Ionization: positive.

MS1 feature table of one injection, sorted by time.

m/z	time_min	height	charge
110.525	11.67	8.1e0	-
111.987	11.68	1.2e1	-
338.263	11.69	3.4e1	-
241.883	11.69	1.3e1	-
653.186	11.70	1.3e1	-
100.020	11.70	9.6e0	-
655.175	11.70	9.1e0	-
130.971	11.71	2.5e1	-
184.989	11.71	2.5e1	-
130.012	11.71	1.8e1	-
332.320	11.72	1.5e1	-
112.522	11.73	1.7e1	-
143.969	11.74	2.1e1	-
243.878	11.74	8.1e0	-
101.513	11.75	8.1e0	-
1103.717	11.76	2.0e1	-
1114.978	11.76	1.4e1	-
1118.939	11.76	8.1e0	-
158.002	11.77	2.5e1	-
1103.471	11.77	1.7e1	2
1102.456	11.77	8.1e0	-
102.018	11.78	8.1e0	-
454.268	11.79	2.6e1	-
337.262	11.80	1.4e1	-
241.872	11.80	1.2e1	-
159.971	11.80	1.1e1	-
111.525	11.81	2.9e1	-
156.989	11.81	1.2e1	-
100.017	11.81	1.2e1	-
478.268	11.81	1.1e1	-
113.970	11.82	4.2e1	-
182.977	11.82	2.1e1	-
128.955	11.85	2.0e1	-
139.990	11.86	4.1e1	-
112.962	11.86	1.1e1	-
110.023	11.86	3.6e1	-
130.009	11.86	1.2e1	-
125.969	11.86	8.1e0	-
113.968	11.87	3.6e1	-
101.078	11.87	1.3e1	-
